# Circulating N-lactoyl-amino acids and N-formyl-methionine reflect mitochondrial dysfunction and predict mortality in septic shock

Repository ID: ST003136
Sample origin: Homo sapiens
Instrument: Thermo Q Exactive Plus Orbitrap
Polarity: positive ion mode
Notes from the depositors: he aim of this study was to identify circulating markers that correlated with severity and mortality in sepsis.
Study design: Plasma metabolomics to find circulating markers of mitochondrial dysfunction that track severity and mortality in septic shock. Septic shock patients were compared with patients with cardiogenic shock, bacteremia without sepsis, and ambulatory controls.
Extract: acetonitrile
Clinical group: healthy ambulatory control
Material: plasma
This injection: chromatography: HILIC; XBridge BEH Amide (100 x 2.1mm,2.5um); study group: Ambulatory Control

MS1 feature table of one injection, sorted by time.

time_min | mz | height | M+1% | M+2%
2.14 | 496.469 | 5.1e4 | - | -
2.14 | 354.264 | 4.3e4 | - | -
2.14 | 174.112 | 3.4e4 | - | -
2.16 | 104.070 | 2.4e5 | - | -
2.16 | 75.055 | 1.6e5 | - | -
2.16 | 478.329 | 1.5e5 | - | -
2.16 | 572.370 | 1.4e5 | 41 | -
2.16 | 98.060 | 7.7e4 | - | -
2.16 | 119.085 | 6.4e4 | - | -
2.16 | 514.300 | 5.2e4 | - | -
2.18 | 658.286 | 1.1e5 | 50 | -
2.18 | 110.060 | 5.8e4 | - | -
2.18 | 115.123 | 4.1e4 | - | -
2.18 | 303.218 | 3.7e4 | - | -
2.18 | 388.154 | 3.6e4 | - | -
2.18 | 130.083 | 3.6e4 | - | -
2.18 | 600.281 | 3.5e4 | - | -
2.20 | 116.070 | 3.8e5 | - | -
2.20 | 570.356 | 3.5e5 | - | -
2.20 | 125.000 | 2.7e5 | - | -
2.20 | 357.282 | 1.4e5 | - | -
2.20 | 123.047 | 1.3e5 | - | -
2.20 | 130.086 | 1.2e5 | - | -
2.20 | 551.389 | 7.2e4 | - | -
2.20 | 345.227 | 5.7e4 | - | -
2.20 | 230.140 | 5.0e4 | - | -
2.22 | 130.159 | 2.6e5 | - | -
2.22 | 352.165 | 1.2e5 | - | -
2.22 | 538.386 | 9.4e4 | - | -
2.22 | 466.328 | 9.3e4 | - | -
2.22 | 197.084 | 7.2e4 | - | -
2.22 | 484.365 | 6.9e4 | - | -
2.22 | 194.092 | 6.6e4 | - | -
2.22 | 511.394 | 5.9e4 | - | -
2.22 | 194.103 | 5.7e4 | - | -
2.22 | 502.330 | 5.7e4 | - | -
2.22 | 590.321 | 5.6e4 | - | -
2.22 | 167.073 | 5.0e4 | - | -
2.22 | 131.090 | 3.7e4 | - | -
2.22 | 329.005 | 3.7e4 | - | -
2.22 | 88.021 | 3.6e4 | - | -
2.22 | 788.669 | 3.3e4 | - | -
2.22 | 135.047 | 3.1e4 | - | -
2.24 | 164.074 | 1.6e5 | - | -
2.24 | 128.070 | 7.9e4 | - | -
2.26 | 86.096 | 2.8e5 | - | -
2.26 | 153.072 | 1.7e5 | - | -
2.26 | 170.100 | 1.4e5 | - | -
2.26 | 85.028 | 7.7e4 | - | -
2.26 | 536.371 | 7.3e4 | - | -
2.26 | 153.074 | 6.5e4 | - | -
2.26 | 84.081 | 4.0e4 | - | -
2.26 | 777.692 | 3.5e4 | - | -
2.26 | 81.070 | 3.3e4 | - | -
2.28 | 582.423 | 2.7e5 | - | -
2.28 | 527.379 | 1.5e5 | - | -
2.28 | 509.344 | 9.2e4 | - | -
2.28 | 123.091 | 8.8e4 | - | -
2.28 | 479.332 | 8.7e4 | - | -
2.28 | 505.311 | 6.6e4 | - | -
2.28 | 549.374 | 6.5e4 | - | -
2.28 | 603.395 | 6.5e4 | - | -
2.28 | 291.195 | 5.6e4 | - | -
2.28 | 529.311 | 5.5e4 | - | -
2.28 | 561.315 | 5.3e4 | - | -
2.28 | 153.076 | 4.7e4 | - | -
2.28 | 217.107 | 4.3e4 | - | -
2.28 | 166.062 | 3.9e4 | - | -
2.30 | 496.310 | 6.3e5 | 18 | -
2.30 | 580.408 | 3.2e5 | 38 | -
2.30 | 438.297 | 1.8e5 | - | -
2.30 | 164.074 | 1.6e5 | - | -
2.30 | 504.343 | 7.1e4 | - | -
2.30 | 370.204 | 5.1e4 | - | -
2.30 | 124.334 | 4.4e4 | - | -
2.30 | 331.267 | 4.3e4 | - | -
2.30 | 399.346 | 3.9e4 | - | -
2.30 | 95.085 | 3.3e4 | - | -
2.30 | 130.586 | 3.1e4 | - | -
2.32 | 116.071 | 3.6e5 | - | -
2.32 | 963.639 | 8.5e4 | 38 | -
2.32 | 167.056 | 7.2e4 | - | -
2.32 | 116.107 | 6.5e4 | - | -
2.32 | 85.040 | 5.3e4 | - | -
2.32 | 997.622 | 5.1e4 | - | -
2.32 | 327.008 | 4.7e4 | - | -
2.32 | 251.127 | 4.6e4 | - | -
2.32 | 194.085 | 4.6e4 | - | -
2.32 | 212.164 | 3.7e4 | - | -
2.32 | 456.298 | 3.7e4 | - | -
2.32 | 71.072 | 3.6e4 | - | -
2.32 | 71.073 | 3.6e4 | - | -
2.32 | 814.625 | 3.4e4 | - | -
2.34 | 526.292 | 9.2e5 | 29 | -
2.34 | 268.190 | 7.6e5 | - | -
2.34 | 508.376 | 7.4e5 | 29 | -
2.34 | 469.311 | 5.8e5 | - | -
2.34 | 183.113 | 5.4e5 | 9 | -
2.34 | 114.091 | 5.0e5 | - | -
2.34 | 104.107 | 4.4e5 | - | -
